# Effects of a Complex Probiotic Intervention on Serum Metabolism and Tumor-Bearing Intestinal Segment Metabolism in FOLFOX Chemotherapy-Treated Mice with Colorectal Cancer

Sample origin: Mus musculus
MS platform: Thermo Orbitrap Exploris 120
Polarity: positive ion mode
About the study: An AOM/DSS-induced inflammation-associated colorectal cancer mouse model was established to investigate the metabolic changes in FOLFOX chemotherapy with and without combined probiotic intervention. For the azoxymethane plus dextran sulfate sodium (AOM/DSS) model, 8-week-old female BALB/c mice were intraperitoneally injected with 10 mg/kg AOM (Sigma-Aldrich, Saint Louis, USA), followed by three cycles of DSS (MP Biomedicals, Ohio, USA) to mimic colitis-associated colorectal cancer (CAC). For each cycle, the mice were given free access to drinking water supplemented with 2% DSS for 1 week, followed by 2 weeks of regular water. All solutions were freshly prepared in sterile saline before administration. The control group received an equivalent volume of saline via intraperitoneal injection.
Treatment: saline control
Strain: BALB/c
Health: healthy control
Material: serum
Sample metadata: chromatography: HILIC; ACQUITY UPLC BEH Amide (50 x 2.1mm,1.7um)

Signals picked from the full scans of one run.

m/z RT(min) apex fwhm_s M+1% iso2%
227.100 3.68 1.4e5 4 - -
141.077 3.68 1.2e5 14 - -
205.118 3.68 1.2e5 4 - -
187.108 3.68 1.1e5 5 - -
96.056 3.68 8.7e4 14 - -
298.000 3.68 7.7e4 5 - -
136.062 3.68 6.3e4 13 - -
176.128 3.69 2.1e6 3 - -
191.040 3.69 1.8e6 7 - -
185.032 3.69 1.2e6 5 6 7
156.077 3.69 7.4e5 6 - -
151.048 3.69 6.3e5 5 - -
262.128 3.69 4.8e5 3 - -
359.124 3.69 4.1e5 7 - -
430.161 3.69 2.0e5 7 25 -
133.097 3.69 1.3e5 6 - -
381.073 3.69 1.3e5 5 - -
167.022 3.69 1.2e5 5 - -
273.043 3.69 1.1e5 5 - -
288.087 3.69 1.1e5 7 - -
337.110 3.69 1.1e5 4 - -
186.149 3.69 1.0e5 4 - -
281.048 3.69 8.5e4 8 - -
203.139 3.69 8.1e4 5 - -
188.128 3.69 7.9e4 4 - -
137.107 3.69 7.6e4 13 - -
163.050 3.69 7.0e4 11 - -
227.139 3.69 6.9e4 5 - -
192.097 3.69 6.8e4 8 - -
332.081 3.69 6.5e4 5 - -
101.071 3.71 7.5e5 7 5 -
116.071 3.71 6.7e5 14 - -
102.055 3.71 5.8e5 13 - -
152.032 3.71 5.7e5 6 - -
359.091 3.71 5.0e5 5 10 -
174.149 3.71 3.4e5 3 - -
148.074 3.71 3.0e5 11 - -
182.081 3.71 2.9e5 4 - -
214.107 3.71 2.2e5 3 - -
527.143 3.71 2.1e5 4 - -
207.014 3.71 1.3e5 5 - -
444.069 3.71 1.3e5 5 - -
375.098 3.71 1.3e5 6 - -
91.050 3.71 1.1e5 11 - -
106.086 3.71 1.1e5 14 - -
276.196 3.71 8.9e4 12 - -
188.103 3.71 8.0e4 6 - -
402.098 3.71 7.8e4 5 - -
131.047 3.71 7.3e4 5 - -
612.120 3.71 6.7e4 3 - -
204.009 3.71 6.6e4 6 - -
104.107 3.72 1.3e6 16 - -
316.175 3.72 5.4e5 5 - -
100.076 3.72 1.5e5 8 - -
152.070 3.72 1.2e5 15 - -
229.118 3.72 1.1e5 10 - -
158.154 3.72 6.6e4 16 - -
132.102 3.73 2.3e6 3 - -
118.086 3.73 1.2e6 4 - -
106.050 3.73 5.7e5 5 - -
101.060 3.73 5.5e5 3 - -
365.069 3.73 4.4e5 6 - -
464.117 3.73 3.6e5 5 - -
421.132 3.73 2.0e5 5 - -
165.051 3.73 1.8e5 39 - -
705.245 3.74 2.5e6 3 21 -
408.643 3.74 3.7e5 3 - -
302.073 3.74 1.9e5 4 - -
236.993 3.74 1.9e5 5 - -
205.086 3.74 1.6e5 34 - -
658.508 3.74 1.5e5 4 - -
102.128 3.74 7.8e4 68 - -
336.087 3.75 2.7e6 3 12 -
262.103 3.75 2.6e6 3 - -
483.186 3.75 2.5e6 3 20 -
810.272 3.75 2.3e6 3 - -
125.000 3.75 2.0e6 3 - -
521.181 3.75 1.8e6 3 - -
501.197 3.75 1.5e6 3 - -
579.683 3.75 1.3e6 3 - -
621.220 3.75 1.2e6 3 - -
649.731 3.75 1.1e6 3 - -
545.179 3.75 8.2e5 3 - -
283.110 3.75 7.9e5 3 - -
559.177 3.75 6.5e5 3 - -
619.194 3.75 6.2e5 3 - -
240.099 3.75 6.2e5 3 - -
124.997 3.75 6.2e5 3 - -
261.605 3.75 6.1e5 3 - -
71.072 3.75 5.3e5 3 - -
879.274 3.75 5.3e5 3 - -
521.683 3.75 4.9e5 3 - -
86.097 3.75 4.0e5 4 - -
664.219 3.75 3.9e5 3 - -
98.985 3.75 3.9e5 3 - -
86.095 3.75 3.8e5 3 - -
90.034 3.75 3.3e5 3 - -
689.325 3.75 3.1e5 3 - -
166.063 3.75 3.1e5 2 - -
98.982 3.75 3.0e5 3 - -
